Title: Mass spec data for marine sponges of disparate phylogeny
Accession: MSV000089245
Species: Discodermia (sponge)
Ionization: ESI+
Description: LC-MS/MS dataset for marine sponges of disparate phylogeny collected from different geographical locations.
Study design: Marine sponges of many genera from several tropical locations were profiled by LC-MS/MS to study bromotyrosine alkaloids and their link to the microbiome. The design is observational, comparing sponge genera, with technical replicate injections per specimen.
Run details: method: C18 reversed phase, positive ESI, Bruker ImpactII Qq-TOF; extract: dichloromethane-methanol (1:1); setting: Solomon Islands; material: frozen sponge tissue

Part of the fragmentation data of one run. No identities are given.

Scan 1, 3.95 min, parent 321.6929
126.0542 [31]
140.0704 [100]
154.0502 [32]
166.0863 [63]

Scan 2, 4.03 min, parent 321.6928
128.0703 [36]
129.1020 [42]
140.0705 [97]
154.0499 [43]
166.0851 [100]

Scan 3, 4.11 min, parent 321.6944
86.0967 [45]
129.1028 [41]
140.0702 [100]
154.0500 [45]
166.0857 [87]
321.6948 [69]

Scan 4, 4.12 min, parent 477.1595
192.0874 [7]
206.1035 [5]
238.0753 [100]
239.0785 [10]
240.0723 [4]
477.1595 [32]

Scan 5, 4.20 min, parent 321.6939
70.0652 [37]
84.0813 [43]
128.0709 [34]
129.1023 [71]
140.0707 [85]
166.0864 [47]
321.6942 [100]

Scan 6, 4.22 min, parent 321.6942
70.0653 [42]
84.0810 [31]
86.0966 [31]
129.1020 [61]
140.0706 [66]
154.0497 [23]
166.0859 [38]
183.1493 [24]
321.6944 [100]

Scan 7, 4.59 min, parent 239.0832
108.0549 [6]
135.0658 [30]
136.0733 [16]
137.0810 [7]
150.0770 [50]
151.0833 [6]
178.1086 [6]
179.0797 [100]
180.0834 [11]
192.0880 [20]
206.1035 [23]
207.1109 [30]
239.0829 [65]

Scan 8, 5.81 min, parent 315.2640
81.0703 [9]
98.0964 [13]
116.0704 [26]
163.0727 [8]
240.2323 [31]
315.2641 [100]

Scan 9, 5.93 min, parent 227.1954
159.0909 [31]
173.1082 [21]
174.1150 [50]
186.1262 [17]
188.1434 [13]
200.1428 [85]
214.1585 [66]
215.1664 [29]
225.2089 [28]
227.1946 [100]

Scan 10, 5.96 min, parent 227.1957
159.0912 [33]
173.1084 [17]
174.1149 [41]
186.1282 [12]
200.1425 [50]
214.1583 [42]
215.1661 [22]
225.2080 [14]
227.1954 [100]

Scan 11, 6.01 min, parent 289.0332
209.1069 [8]
274.0107 [34]
275.0126 [5]
276.0086 [28]
287.0184 [6]
289.0339 [100]

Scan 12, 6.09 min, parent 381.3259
84.0811 [5]
180.0209 [8]
212.2004 [12]
223.0630 [6]
335.9408 [5]
379.2262 [17]
379.3095 [8]
381.3261 [100]

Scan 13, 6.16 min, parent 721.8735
102.0913 [14]
127.0321 [13]
162.1127 [3]
185.0979 [91]
186.1052 [90]
187.1071 [9]
188.1014 [4]
190.1069 [26]
229.0876 [18]
230.0954 [100]
231.0980 [10]
232.0922 [4]
353.1705 [5]
398.2284 [78]
399.2321 [16]
506.3235 [13]
507.3273 [5]
721.8727 [38]

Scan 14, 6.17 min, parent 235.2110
233.1502 [8]
233.2057 [12]
235.2105 [100]

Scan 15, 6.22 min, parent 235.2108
233.1992 [3]
235.2104 [100]

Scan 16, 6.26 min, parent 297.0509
86.0966 [4]
229.2104 [4]
297.0504 [100]

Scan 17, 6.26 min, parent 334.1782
227.1049 [4]
334.1780 [100]

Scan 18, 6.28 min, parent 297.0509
86.0969 [7]
297.0508 [100]

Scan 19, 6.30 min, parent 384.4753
86.0966 [62]
194.9823 [9]
195.9812 [17]
197.9668 [22]
199.9656 [15]
212.2008 [22]
224.0081 [20]
225.0072 [11]
240.0012 [16]
242.0007 [12]
276.8860 [15]
278.8835 [28]
280.8817 [14]
320.9189 [12]
321.9432 [16]
323.9414 [31]
325.9397 [13]
333.9436 [56]
335.9418 [100]
337.9396 [34]

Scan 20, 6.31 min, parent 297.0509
86.0969 [5]
211.0294 [6]
297.0508 [100]

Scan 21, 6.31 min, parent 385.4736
86.0965 [41]
195.9804 [6]
197.9678 [9]
199.9647 [8]
212.2011 [14]
223.0104 [6]
224.0084 [11]
225.0068 [6]
240.0016 [9]
241.9997 [7]
276.8851 [8]
278.8832 [17]
280.8824 [6]
320.9183 [7]
321.9438 [8]
323.9414 [14]
325.9401 [7]
333.9434 [34]
335.9420 [62]
336.9448 [7]
337.9395 [24]
385.4753 [100]

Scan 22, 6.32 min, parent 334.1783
334.1775 [100]

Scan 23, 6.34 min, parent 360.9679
72.0811 [6]
120.0803 [6]
212.1997 [5]
274.0096 [18]
351.2151 [21]
351.7174 [6]
358.2736 [14]
359.2780 [11]
360.9675 [100]

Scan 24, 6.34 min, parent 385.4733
86.0964 [49]
194.9823 [7]
195.9803 [7]
197.9677 [10]
199.9644 [11]
212.2003 [11]
224.0088 [10]
240.0006 [12]
241.9997 [9]
276.8853 [8]
278.8830 [17]
280.8822 [6]
320.9172 [12]
321.9431 [11]
323.9417 [15]
325.9388 [9]
333.9435 [43]
335.9410 [83]
336.9445 [11]
337.9390 [37]
383.2007 [7]
385.4745 [100]

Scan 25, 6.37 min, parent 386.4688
86.0965 [42]
197.9659 [5]
199.9650 [5]
212.2001 [7]
224.0081 [6]
240.0014 [15]
241.9998 [13]
255.0248 [5]
257.0221 [4]
276.8856 [4]
278.8831 [7]
318.9197 [8]
320.9177 [12]
322.9160 [6]
323.9413 [7]
333.9438 [51]
334.9480 [7]
335.9415 [100]
336.9456 [11]
337.9395 [47]
338.9425 [7]
386.4712 [33]

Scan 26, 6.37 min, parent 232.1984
96.0810 [8]
127.0323 [18]
175.1225 [11]
186.1060 [12]
209.1951 [19]
210.1851 [6]
223.1926 [35]
230.0952 [6]
230.1911 [14]
232.1987 [100]

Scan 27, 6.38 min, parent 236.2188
227.2137 [21]
234.2024 [8]
236.2181 [100]

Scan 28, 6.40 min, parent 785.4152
84.0811 [5]
212.2003 [9]
223.0627 [5]
247.1429 [5]
279.0522 [4]
307.1764 [3]
364.1424 [5]
380.2239 [16]
380.7245 [6]
381.2301 [3]
391.2082 [8]
414.1216 [16]
415.1255 [3]
416.1195 [4]
477.2247 [3]
585.2244 [3]
698.3062 [5]
759.4398 [100]
760.4429 [42]
761.4513 [18]
762.4553 [6]
785.4135 [6]

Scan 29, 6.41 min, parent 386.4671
86.0965 [41]
212.2009 [15]
240.0019 [14]
241.9988 [15]
278.8831 [5]
320.9183 [12]
322.9162 [6]
333.9429 [65]
334.9461 [7]
335.9413 [100]
336.9448 [12]
337.9391 [45]
338.9408 [5]
384.4753 [9]
386.4679 [19]

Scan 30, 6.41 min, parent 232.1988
96.0808 [9]
127.0320 [13]
175.1217 [5]
186.1059 [8]
195.1793 [5]
208.2066 [6]
209.1951 [11]
210.1847 [6]
223.1926 [42]
224.1991 [6]
230.0954 [6]
230.1912 [13]
232.1988 [100]

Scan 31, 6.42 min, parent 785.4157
84.0809 [7]
212.2009 [9]
223.0632 [5]
247.1439 [4]
279.0540 [4]
364.1418 [6]
380.2238 [17]
380.7268 [8]
381.2278 [5]
391.2084 [7]
414.1219 [14]
415.1250 [3]
416.1198 [5]
585.2225 [3]
698.3069 [4]
759.4407 [100]
760.4437 [40]
761.4516 [21]
762.4568 [7]
785.4159 [6]

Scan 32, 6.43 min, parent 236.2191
227.2132 [8]
230.1996 [3]
236.2187 [100]

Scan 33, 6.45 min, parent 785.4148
84.0811 [7]
185.1283 [4]
212.2020 [7]
223.0625 [6]
247.1434 [3]
279.0540 [4]
364.1448 [6]
380.2234 [27]
380.7251 [14]
381.2279 [5]
391.2090 [8]
414.1216 [16]
416.1204 [5]
477.2280 [4]
585.2250 [4]
698.3076 [5]
759.4403 [100]
760.4438 [44]
761.4508 [17]
762.4542 [6]
785.4141 [8]

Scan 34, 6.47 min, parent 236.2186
227.2140 [8]
230.1995 [4]
234.2026 [7]
236.2191 [100]

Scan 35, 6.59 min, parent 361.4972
177.0097 [18]
177.0880 [47]
198.9751 [33]
200.9730 [29]
207.0989 [50]
226.0243 [18]
227.0239 [25]
234.0233 [61]
235.0234 [69]
236.0294 [21]
242.0332 [21]
281.9926 [27]
336.9975 [17]
351.0114 [15]
351.9875 [30]
352.0207 [46]
352.9866 [100]
353.9850 [95]
354.0180 [45]
354.9843 [34]
355.0236 [16]

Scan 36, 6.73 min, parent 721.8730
99.0442 [4]
102.0908 [5]
127.0323 [11]
185.0979 [42]
186.1054 [59]
187.1081 [7]
189.1123 [5]
190.1074 [25]
229.0878 [6]
230.0956 [100]
231.0988 [11]
232.0924 [6]
286.2376 [4]
353.1715 [4]
387.2320 [11]
387.7327 [5]
398.2287 [53]
399.2317 [11]
506.3221 [10]
699.8794 [5]
700.3809 [6]
721.8733 [91]

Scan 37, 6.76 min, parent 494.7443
95.0856 [4]
107.0493 [4]
168.1014 [6]
194.1901 [5]
212.2008 [21]
213.2044 [3]
315.1704 [4]
387.2309 [5]
454.7655 [100]
455.2671 [54]
455.7689 [16]
456.2707 [4]

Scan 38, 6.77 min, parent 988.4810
540.2927 [12]
541.2958 [4]
908.5235 [100]
909.5269 [53]
910.5305 [17]
911.5347 [4]
988.4803 [87]

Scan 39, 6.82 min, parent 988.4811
540.2932 [10]
541.2962 [3]
908.5244 [100]
909.5273 [54]
910.5311 [17]
911.5357 [4]
988.4811 [90]

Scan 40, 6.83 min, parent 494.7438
95.0857 [4]
107.0491 [5]
120.0807 [4]
168.1018 [7]
194.1901 [6]
212.2007 [21]
213.2043 [3]
217.0969 [4]
315.1705 [5]
454.7656 [100]
455.2670 [56]
455.7693 [18]
456.2711 [4]

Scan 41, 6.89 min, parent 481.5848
99.0441 [13]
102.0911 [15]
111.0441 [4]
127.0322 [24]
157.0861 [4]
185.0976 [25]
186.1054 [38]
187.1088 [4]
189.1113 [11]
190.1072 [21]
192.1021 [6]
201.1272 [4]
218.1531 [5]
230.0956 [100]
231.0987 [10]
235.1080 [7]
337.7033 [5]
386.6937 [4]
398.2288 [42]
399.2318 [10]
406.8756 [5]
447.2409 [5]

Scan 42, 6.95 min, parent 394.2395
83.0856 [5]
86.0356 [6]
95.0862 [5]
102.0549 [8]
109.1014 [9]
120.0812 [6]
208.2042 [6]
226.2168 [10]
235.1077 [7]
353.2148 [5]
385.2333 [17]
385.7372 [6]
394.2393 [100]

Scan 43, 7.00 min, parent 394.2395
83.0859 [5]
86.0349 [4]
95.0859 [5]
102.0553 [4]
109.1014 [8]
120.0810 [6]
166.0861 [4]
208.2061 [4]
224.2365 [11]
226.2159 [10]
235.1077 [6]
385.2343 [17]
385.7353 [5]
394.2389 [100]

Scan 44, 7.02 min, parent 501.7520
109.1014 [6]
168.1017 [7]
208.2060 [6]
226.2165 [12]
315.1705 [4]
461.7736 [100]
462.2751 [53]
462.7766 [18]
463.2779 [5]

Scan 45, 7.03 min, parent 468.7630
83.0862 [4]
109.1011 [8]
120.0807 [10]
135.1165 [3]
136.0762 [4]
158.0444 [4]
189.1015 [5]
208.2059 [7]
217.0966 [5]
226.2165 [9]
329.1504 [4]
460.7659 [5]
466.3377 [3]
468.7633 [100]

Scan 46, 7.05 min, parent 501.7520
109.1012 [5]
168.1018 [5]
208.2060 [6]
226.2164 [9]
315.1706 [3]
461.7739 [100]
462.2752 [54]
462.7768 [18]
463.2784 [4]

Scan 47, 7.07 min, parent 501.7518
83.0858 [3]
107.0492 [4]
109.1013 [6]
168.1019 [6]
208.2061 [8]
217.0972 [3]
226.2166 [10]
315.1707 [4]
461.7734 [100]
462.2750 [54]
462.7764 [17]
463.2786 [4]

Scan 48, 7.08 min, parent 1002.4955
540.2935 [9]
922.5410 [100]
923.5440 [56]
924.5468 [16]
925.5508 [4]
1002.4969 [90]

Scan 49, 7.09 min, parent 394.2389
83.0858 [6]
95.0853 [6]
109.1011 [9]
120.0807 [11]
135.1172 [4]
180.1012 [13]
208.2060 [6]
226.2163 [9]
385.2349 [16]
385.7366 [6]
392.2585 [5]
394.2396 [100]

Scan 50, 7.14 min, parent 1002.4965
540.2929 [10]
922.5397 [100]
923.5430 [54]
924.5457 [15]
925.5469 [3]
1002.4957 [88]

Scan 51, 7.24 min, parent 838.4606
191.1174 [100]
192.1205 [12]
209.1280 [7]
231.1479 [3]
249.1596 [29]
250.1636 [5]
299.2113 [13]
820.4504 [4]
838.4605 [41]

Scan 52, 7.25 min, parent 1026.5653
191.1173 [100]
192.1205 [11]
209.1279 [11]
299.2113 [14]
784.4299 [9]
785.4318 [5]
802.4396 [10]
803.4426 [5]
1026.5652 [34]

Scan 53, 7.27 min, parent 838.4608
191.1176 [100]
192.1212 [13]
209.1279 [7]
249.1592 [27]
250.1626 [5]
299.2122 [13]
300.2150 [3]
820.4496 [4]
838.4606 [40]

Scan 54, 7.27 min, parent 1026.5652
191.1173 [100]
192.1204 [12]
209.1279 [11]
299.2113 [15]
784.4294 [9]
785.4313 [4]
802.4401 [10]
803.4426 [5]
1026.5651 [31]

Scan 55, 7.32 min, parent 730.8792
101.0593 [3]
102.0912 [7]
162.1125 [6]
167.0286 [3]
184.0539 [16]
185.0975 [8]
186.1058 [18]
189.1115 [4]
190.1074 [31]
230.0958 [9]
243.1274 [100]
244.1278 [10]
245.1218 [4]
353.1731 [4]
398.2293 [66]
399.2322 [13]
506.3236 [13]
507.3258 [5]
556.8389 [3]
596.8214 [3]
605.8254 [4]
730.8795 [77]

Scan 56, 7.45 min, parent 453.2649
111.0418 [5]
123.0417 [4]
288.2062 [5]
390.2740 [100]
391.2773 [24]
392.2809 [3]
453.2642 [28]

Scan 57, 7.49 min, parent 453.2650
111.0416 [4]
123.0415 [3]
288.2057 [6]
390.2737 [100]
391.2777 [21]
392.2813 [3]
453.2642 [28]

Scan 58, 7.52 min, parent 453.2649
111.0412 [4]
288.2062 [5]
390.2742 [100]
391.2774 [20]
392.2814 [3]
453.2651 [29]

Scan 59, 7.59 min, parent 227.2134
81.0700 [28]
95.0856 [38]
100.1123 [58]
109.1008 [25]
175.1473 [21]
201.1981 [20]
208.2046 [33]
227.2136 [100]

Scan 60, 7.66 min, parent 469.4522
114.1277 [4]
367.2456 [5]
406.2508 [4]
467.4359 [43]
469.4521 [100]

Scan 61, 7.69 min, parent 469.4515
114.1283 [4]
467.4369 [33]
469.4522 [100]

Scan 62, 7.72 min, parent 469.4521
114.1276 [3]
440.3018 [3]
467.4355 [29]
469.4508 [100]

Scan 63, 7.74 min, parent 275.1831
115.0745 [6]
232.0994 [5]
266.1766 [100]
267.1810 [7]
275.1819 [64]
